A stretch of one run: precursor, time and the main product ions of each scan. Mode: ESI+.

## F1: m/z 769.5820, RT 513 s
|mass|int|
|:---|:---|
|227.2015|3|
|255.2321|1|
|283.2599|3|
|284.2707|2|
|294.1354|2|
|311.2948|36|
|312.2980|7|
|424.2691|1|
|554.4005|2|
|767.6364|15|
|769.5798|100|

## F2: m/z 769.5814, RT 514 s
|mass|int|
|:---|:---|
|151.0791|4|
|199.1714|3|
|227.2020|4|
|283.2600|2|
|311.2925|51|
|312.2978|6|
|313.3058|3|
|766.6276|2|
|767.6371|22|
|769.5784|100|

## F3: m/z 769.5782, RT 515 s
|mass|int|
|:---|:---|
|151.0781|3|
|199.1720|2|
|200.1729|3|
|309.2782|2|
|311.2940|66|
|312.3003|12|
|313.2999|3|
|765.6317|2|
|766.6334|4|
|767.6371|29|
|769.5790|100|

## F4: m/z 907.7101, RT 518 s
|mass|int|
|:---|:---|
|227.2012|39|
|228.2052|6|
|255.2328|92|
|256.2369|16|
|283.2642|100|
|284.2669|13|
|311.2955|32|
|312.2984|8|

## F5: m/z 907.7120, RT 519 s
|mass|int|
|:---|:---|
|133.0877|4|
|227.2014|82|
|228.2027|13|
|255.2322|84|
|256.2343|19|
|283.2625|91|
|284.2671|16|
|311.2953|100|
|312.3021|18|
|313.2969|3|
|359.2826|3|

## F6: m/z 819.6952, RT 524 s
|mass|int|
|:---|:---|
|97.0649|15|
|98.9840|69|
|109.0641|11|
|116.9962|10|
|123.1161|3|
|267.1735|24|
|283.2612|4|
|311.2953|5|
|367.3304|5|
|385.3468|100|
|386.3480|25|
|435.3553|24|
|436.3668|9|

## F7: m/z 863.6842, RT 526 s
|mass|int|
|:---|:---|
|227.2012|45|
|228.2044|6|
|255.2323|99|
|256.2363|19|
|283.2635|100|
|284.2676|19|
|297.2820|7|
|311.2959|49|
|312.2982|9|

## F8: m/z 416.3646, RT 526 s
|mass|int|
|:---|:---|
|95.0853|4|
|122.0744|3|
|123.0781|5|
|135.0790|5|
|137.0593|6|
|149.0974|3|
|150.0674|16|
|151.0757|100|
|152.0809|11|
|165.0891|3|
|173.0993|3|
|176.0821|4|
|177.0923|5|
|191.1086|13|
|205.1237|4|
|416.3661|94|

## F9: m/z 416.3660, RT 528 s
|mass|int|
|:---|:---|
|122.0734|2|
|123.0805|5|
|150.0676|11|
|151.0760|60|
|152.0811|7|
|177.0914|5|
|191.1080|11|
|205.1224|3|
|416.3662|100|

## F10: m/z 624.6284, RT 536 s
|mass|int|
|:---|:---|
|238.2515|7|
|256.2632|23|
|266.2856|25|
|284.2939|34|
|285.2984|8|
|302.3040|8|
|311.2954|5|
|340.3552|36|
|341.3597|12|
|368.3834|9|
|540.0012|10|
|588.6027|6|
|604.6080|5|
|606.6215|100|
|607.6193|36|
|608.5570|13|
|608.6411|13|
|610.6263|6|
|621.4704|5|
|622.0284|20|
|622.6280|5|
|624.6293|72|

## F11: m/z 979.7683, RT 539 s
|mass|int|
|:---|:---|
|255.2321|10|
|283.2640|100|
|284.2679|19|
|311.2962|12|

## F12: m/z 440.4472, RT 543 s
|mass|int|
|:---|:---|
|87.0469|19|
|98.9850|100|
|100.9881|71|
|131.0831|9|
|155.0092|15|
|185.1595|9|
|190.1727|14|
|201.1635|20|
|224.1779|10|
|228.1510|16|
|230.1959|14|
|247.2027|6|
|266.2912|14|
|406.0891|18|
|410.3855|8|
|421.3000|9|
|421.3468|12|
|421.4464|15|
|422.4406|14|
|423.4200|34|
|438.3720|53|

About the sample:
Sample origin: Homo sapiens
Mass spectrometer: maXis
Preparation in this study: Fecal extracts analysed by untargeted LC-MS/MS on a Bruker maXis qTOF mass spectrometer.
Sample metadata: plant types per week: fewer than 5; method: maXis qTOF LC-MS/MS; material: feces
Project: Feature-Based Molecular Networking Workshop - American Gut subset with metadata for plant consumption
